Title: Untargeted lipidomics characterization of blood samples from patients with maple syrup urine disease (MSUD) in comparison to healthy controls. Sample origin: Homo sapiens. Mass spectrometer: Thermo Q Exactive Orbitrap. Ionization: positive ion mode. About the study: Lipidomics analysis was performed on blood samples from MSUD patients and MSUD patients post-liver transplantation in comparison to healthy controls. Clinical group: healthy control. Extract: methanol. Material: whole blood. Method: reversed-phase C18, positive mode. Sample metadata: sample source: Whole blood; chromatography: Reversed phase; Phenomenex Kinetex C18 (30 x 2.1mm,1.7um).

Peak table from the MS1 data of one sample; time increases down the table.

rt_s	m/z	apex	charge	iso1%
17	620.8884	3.0e5	-	-
17	444.9109	2.9e5	-	-
17	706.8925	2.7e5	-	-
17	592.9415	2.7e5	-	-
17	558.8560	2.4e5	-	-
17	530.9818	2.4e5	-	-
17	690.9182	2.4e5	-	-
17	574.8293	2.4e5	-	-
17	718.8643	2.3e5	-	-
17	312.8452	2.2e5	-	-
17	250.8655	2.2e5	-	-
17	248.9541	2.2e5	-	-
17	564.7604	2.1e5	-	-
17	476.8518	2.0e5	-	-
17	351.0019	2.0e5	-	-
17	402.8163	1.5e5	-	-
17	446.9107	1.4e5	-	-
17	460.8788	1.4e5	-	-
17	304.9225	1.1e5	-	-
18	716.8152	4.0e5	-	-
18	938.8639	3.9e5	-	-
18	392.8503	3.8e5	-	-
18	970.8112	3.8e5	-	-
18	808.8035	3.8e5	-	-
18	732.7898	3.7e5	-	-
18	214.8501	3.6e5	-	-
18	144.9276	3.6e5	-	-
18	890.8073	3.6e5	-	-
18	628.9584	3.5e5	-	-
18	418.8928	3.5e5	-	-
18	858.8586	3.4e5	-	-
18	602.8647	3.4e5	-	-
18	516.8702	3.3e5	-	-
18	624.8886	3.3e5	-	-
18	342.8791	3.3e5	-	-
18	302.9049	3.3e5	-	-
18	506.8018	3.2e5	-	-
18	429.1669	3.2e5	-	-
18	162.8996	3.2e5	-	-
18	360.9462	3.1e5	-	-
18	726.9353	3.0e5	-	-
18	700.8414	3.0e5	-	-
18	598.8739	2.9e5	-	-
18	180.9665	2.8e5	-	-
18	946.7658	2.8e5	-	-
18	500.8957	2.7e5	-	-
18	552.8094	2.7e5	-	-
18	866.7616	2.7e5	-	-
18	824.9125	2.7e5	-	-
18	646.9307	2.6e5	-	-
18	904.7809	2.5e5	-	-
18	372.8293	2.5e5	-	-
18	406.8270	2.4e5	-	-
18	842.8854	2.4e5	-	-
18	784.7582	2.4e5	-	-
18	492.8253	2.4e5	-	-
18	408.8244	2.3e5	-	-
18	326.9050	2.2e5	-	-
18	504.8873	2.2e5	-	-
18	744.9079	2.2e5	-	-
18	470.8636	2.1e5	-	-
18	358.8532	2.1e5	-	-
18	1036.8413	2.1e5	-	-
18	986.7848	2.0e5	-	-
18	405.1675	2.0e5	-	-
18	816.8412	1.9e5	-	-
18	140.9364	1.9e5	-	-
18	155.7827	1.9e5	-	-
18	493.1827	1.9e5	-	-
18	640.8611	1.9e5	-	-
18	490.8091	1.8e5	-	-
18	474.8353	1.7e5	-	-
18	948.7659	1.6e5	-	-
18	402.9190	1.6e5	-	-
18	146.0190	1.6e5	-	-
18	278.8812	1.4e5	-	-
18	227.1157	1.4e5	-	-
18	572.8113	1.4e5	-	-
19	614.8478	3.5e5	-	-
19	223.0247	3.4e5	-	-
19	724.8006	3.2e5	-	-
19	238.9136	2.7e5	-	-
19	972.8113	2.6e5	-	-
19	455.2043	2.4e5	-	-
19	376.8583	2.2e5	-	-
19	392.8322	2.1e5	-	-
19	413.1713	2.0e5	-	-
19	922.8895	2.0e5	-	-
19	209.0089	1.9e5	-	-
19	286.9310	1.8e5	-	-
19	375.2142	1.7e5	-	-
19	794.8278	1.3e5	-	-
19	393.2040	1.3e5	-	-
20	207.0508	2.4e5	-	-
20	552.3297	2.2e5	-	-
20	463.2092	1.8e5	-	-
20	193.0351	1.2e5	-	-
22	373.1755	3.5e5	-	-
22	550.2773	2.0e5	-	-
22	431.1831	2.0e5	-	-
22	471.1524	1.6e5	-	-
22	429.2403	9.9e4	-	-
23	295.2269	3.9e5	-	-
23	389.1722	3.8e5	1	25
23	330.2639	3.5e5	1	19
23	277.2163	3.1e5	-	-
23	335.2198	3.0e5	-	-
23	278.9517	1.1e5	-	-
23	435.1781	1.0e5	-	-
23	416.2645	9.0e4	-	-
24	375.1932	2.1e5	-	-
24	301.2163	9.8e4	-	-
24	359.2198	7.3e4	-	-
24	293.2110	5.9e4	-	-
24	413.1493	5.7e4	-	-
24	522.2833	4.3e4	-	-
24	635.1405	3.8e4	-	-
24	614.1618	3.7e4	-	-
25	400.2695	3.7e5	1	26
25	419.1831	3.2e5	1	20
25	445.1988	3.1e5	1	25
25	405.2247	2.1e5	1	19
25	365.2324	1.5e5	-	-
25	585.2707	1.5e5	-	-
25	347.2217	1.1e5	-	-
25	519.1761	1.1e5	-	-
25	319.2269	1.1e5	-	-
25	130.0865	1.0e5	-	-
25	383.2428	8.2e4	-	-
25	316.0697	7.0e4	-	-
25	354.2639	6.7e4	-	-
25	372.0716	6.3e4	-	-
25	383.9655	6.0e4	-	-
25	137.0459	6.0e4	-	-
25	147.0765	5.5e4	-	-
25	391.1023	4.2e4	-	-
25	572.2395	4.0e4	-	-
25	398.2905	4.0e4	-	-
25	337.2363	3.7e4	-	-
25	451.2465	3.6e4	-	-
25	355.0119	2.8e4	-	-
27	447.2146	3.8e5	1	24
27	465.2253	1.4e5	1	26
27	133.0973	9.1e4	-	-
27	440.3373	8.2e4	-	-
27	349.1777	7.3e4	-	-
27	365.1727	6.8e4	-	-
27	308.0912	6.2e4	-	-
27	353.2089	4.9e4	-	-
27	317.0646	4.9e4	-	-
27	175.1191	4.8e4	-	-
27	148.0605	4.8e4	-	-
27	158.0404	4.6e4	-	-
27	351.0133	4.2e4	-	-
27	371.1615	3.6e4	-	-
27	245.1151	3.5e4	-	-
27	130.0501	2.8e4	-	-
28	147.1129	3.2e5	-	-
28	574.2914	2.4e5	-	-
28	423.2146	1.4e5	-	-
28	346.0096	1.3e5	-	-
28	379.1883	1.2e5	-	-
28	572.2750	1.1e5	-	-
28	511.1944	6.1e4	-	-
28	426.2853	5.5e4	-	-
28	331.1518	3.5e4	-	-
28	532.2442	3.4e4	-	-
28	305.1279	2.5e4	-	-
28	540.2933	2.5e4	-	-
29	269.1286	2.8e5	-	-
29	381.2040	2.6e5	1	18
29	476.2775	2.2e5	1	27
29	536.3351	1.9e5	1	30
29	469.1625	1.7e5	1	28
29	534.2825	1.5e5	1	28
29	534.3187	1.1e5	1	34
29	397.1773	6.5e4	-	-
29	297.1336	6.4e4	-	-
29	438.3216	5.9e4	-	-
29	311.1256	5.1e4	-	-
29	442.3533	5.0e4	-	-
29	516.2720	4.1e4	-	-
29	322.9930	4.0e4	-	-
29	283.0944	3.5e4	-	-
29	293.0980	3.4e4	-	-
29	275.1256	3.1e4	-	-
29	430.2440	3.0e4	-	-
29	383.2199	2.9e4	-	-
29	332.2797	2.6e4	-	-
29	272.0177	2.3e4	-	-
29	317.1364	2.2e4	-	-
31	266.9667	2.5e5	-	-
31	403.1884	2.0e5	1	22
31	341.0705	1.1e5	-	-
31	492.2724	9.6e4	-	-
31	317.1152	6.8e4	-	-
31	347.1832	6.7e4	-	-
31	576.3068	5.1e4	-	-
31	429.2041	4.9e4	-	-
31	360.2746	4.8e4	-	-
31	356.2795	4.2e4	-	-
31	309.1100	4.2e4	-	-
31	425.1364	3.0e4	-	-
31	349.0078	2.9e4	-	-
31	499.1153	2.4e4	-	-
31	247.0945	2.4e4	-	-
31	358.2954	2.3e4	-	-
32	867.3717	3.4e5	1	55
32	233.0788	2.8e5	1	10
32	502.3166	2.1e5	1	28
32	381.2515	1.9e5	1	18
32	351.0995	1.4e5	1	26
32	289.1413	1.4e5	-	-
32	570.2469	1.3e5	1	32
32	488.3009	8.0e4	-	-
32	562.3138	7.2e4	-	-
32	343.2957	6.9e4	-	-
32	231.0995	6.5e4	-	-
32	381.1101	6.1e4	-	-
32	431.2067	5.6e4	-	-
32	460.2689	5.2e4	-	-
32	428.0371	4.8e4	-	-
32	353.0788	4.8e4	-	-
32	267.0995	4.4e4	-	-
32	560.3342	4.2e4	-	-
32	315.0837	3.9e4	-	-
32	500.3005	3.7e4	-	-
32	146.0813	3.6e4	-	-
32	265.0838	3.4e4	-	-
32	255.0994	3.4e4	-	-
32	398.2543	3.3e4	-	-
32	327.1206	3.2e4	-	-
32	411.2687	3.2e4	-	-
32	277.0839	3.1e4	-	-
32	375.2535	3.0e4	-	-
32	524.2778	2.7e4	-	-
32	269.0788	2.7e4	-	-
32	323.1621	2.6e4	-	-
32	542.2878	2.5e4	-	-
32	339.1208	2.4e4	-	-
32	204.1232	2.2e4	-	-
32	273.1099	2.2e4	-	-
32	295.0945	2.2e4	-	-
32	345.1314	2.0e4	-	-
32	323.2582	2.0e4	-	-
32	303.1209	2.0e4	-	-
32	309.1826	1.9e4	-	-
32	253.0838	1.8e4	-	-
33	500.2774	1.5e5	1	36
33	428.3010	1.4e5	-	-
33	189.0525	7.2e4	-	-
33	350.1154	4.2e4	-	-
33	526.2936	4.1e4	-	-
33	325.2374	3.9e4	-	-
33	195.1019	3.7e4	-	-
33	433.2566	3.5e4	-	-
33	157.0457	3.4e4	-	-
33	508.0036	3.3e4	-	-
33	393.2638	2.8e4	-	-
33	271.2268	2.6e4	-	-
33	347.2582	1.9e4	-	-
35	312.1594	8.7e4	-	-
35	363.1934	5.2e4	-	-
35	431.3158	3.6e4	-	-
35	371.1382	3.5e4	-	-
35	190.0033	3.4e4	-	-
35	382.2951	2.1e4	-	-
36	277.2163	2.0e5	1	17
36	158.1654	1.6e5	1	10
36	538.3510	1.5e5	1	32
36	367.2381	1.5e5	1	33
36	333.1827	1.3e5	1	19
36	445.2465	1.2e5	1	26
36	434.2079	1.2e5	1	24
36	404.2196	9.1e4	-	-
36	357.1817	5.7e4	-	-
36	474.2984	5.5e4	-	-
36	460.2826	5.3e4	-	-
36	839.3529	4.7e4	-	-
36	337.2738	3.9e4	-	-
36	355.1650	2.6e4	-	-
36	365.1362	2.1e4	-	-
36	329.2476	1.9e4	-	-
36	151.1119	1.7e4	-	-
36	235.1696	1.6e4	-	-
37	437.1938	3.4e5	1	25
37	295.2269	2.7e5	1	21
37	496.3038	2.3e5	1	27
37	281.1385	2.1e5	1	15
37	478.2933	1.8e5	1	31
37	349.2375	1.5e5	1	22
37	546.3209	1.5e5	1	28
37	331.2268	8.0e4	-	-
37	389.2300	7.6e4	1	18
37	551.1449	7.5e4	1	30
37	367.2483	5.1e4	-	-
37	518.2876	5.0e4	-	-
37	535.1708	4.9e4	-	-
37	135.0806	4.3e4	-	-
37	295.1179	3.6e4	-	-
37	512.3353	2.9e4	-	-
37	534.2598	2.7e4	-	-
37	299.2006	2.4e4	-	-
37	489.3043	2.0e4	-	-
37	275.2007	1.9e4	-	-
37	327.2314	1.6e4	-	-
37	341.1366	1.5e4	-	-
37	759.2227	1.5e4	-	-
37	562.3488	1.5e4	-	-
38	370.2955	6.1e4	-	-
38	467.1831	5.9e4	-	-
38	397.2012	5.7e4	-	-
38	487.2806	3.7e4	-	-
38	140.0683	3.0e4	-	-
38	167.0486	2.6e4	-	-
38	542.3092	2.3e4	-	-
38	301.1414	2.2e4	-	-
38	532.2443	1.9e4	-	-
38	348.0707	1.7e4	-	-
38	209.1175	1.6e4	-	-
40	494.2882	1.6e5	1	27
40	378.2406	1.3e5	-	-
40	480.3093	9.9e4	1	27
40	431.2199	3.3e4	-	-
40	299.1391	2.9e4	-	-
40	291.2320	1.9e4	-	-
40	502.2924	1.7e4	-	-
40	375.1692	1.7e4	-	-
40	146.1177	1.5e4	-	-
40	384.3348	1.2e4	-	-
41	372.3195	1.7e5	1	14
41	223.0639	1.4e5	-	-
41	303.2320	9.9e4	1	22
41	524.3716	9.3e4	1	29
41	509.3356	6.6e4	-	-
41	307.2269	4.6e4	-	-
41	359.1966	3.4e4	-	-
41	407.1387	3.1e4	-	-
41	283.1215	3.0e4	-	-
41	343.2246	1.6e4	-	-
42	407.2199	2.0e5	1	26
42	384.2747	1.4e5	1	21
42	528.3091	6.8e4	1	28
42	351.2532	5.4e4	-	-
42	414.3368	4.6e4	-	-
42	333.2426	4.3e4	-	-
42	522.3561	4.0e4	-	-
42	544.3036	3.5e4	-	-
42	391.2473	3.1e4	-	-
42	352.2479	2.3e4	-	-
42	309.2064	1.9e4	-	-
42	427.3171	1.3e4	-	-
44	987.4603	5.2e4	-	-
44	386.2904	4.0e4	-	-
44	464.3150	3.5e4	-	-
44	973.4449	2.5e4	-	-
44	169.1225	2.2e4	-	-
45	957.4497	4.2e4	-	-
45	943.4341	3.0e4	-	-
45	373.1541	2.9e4	-	-
45	396.3109	2.1e4	-	-
45	412.3060	1.3e4	-	-
45	249.1852	1.2e4	-	-
46	279.2321	2.6e5	1	19
46	335.1985	1.8e5	1	19
46	714.1545	1.3e5	1	40
46	319.2249	9.7e4	1	22
46	251.2371	9.2e4	-	-
46	339.2897	8.6e4	1	22
46	183.1382	8.3e4	-	-
46	397.1779	4.2e4	-	-
46	298.2742	3.3e4	-	-
46	321.2412	2.4e4	-	-
46	360.2745	2.1e4	-	-
46	714.1895	1.8e4	-	-
46	203.1506	1.7e4	-	-
46	181.0861	1.6e4	-	-
46	341.2104	1.3e4	-	-
48	462.2981	1.9e5	1	30
48	359.2218	5.9e4	-	-
48	1032.3681	4.2e4	-	-
48	263.2371	3.8e4	-	-
48	484.2542	3.8e4	-	-
48	736.1365	2.6e4	-	-
48	261.2215	2.2e4	-	-
48	361.2739	2.0e4	-	-
48	752.1097	1.7e4	-	-
48	376.2482	1.5e4	-	-
48	672.1433	1.2e4	-	-
48	265.1435	1.0e4	-	-
49	657.2037	1.3e5	1	46
49	563.2656	3.0e4	-	-
49	206.0776	3.0e4	-	-
49	233.2266	1.9e4	-	-
49	218.1390	1.3e4	-	-
49	225.1488	1.3e4	-	-
49	538.1638	1.2e4	-	-
50	614.1824	1.8e5	1	43
50	165.0511	1.7e5	1	12
50	698.1803	7.8e4	1	44
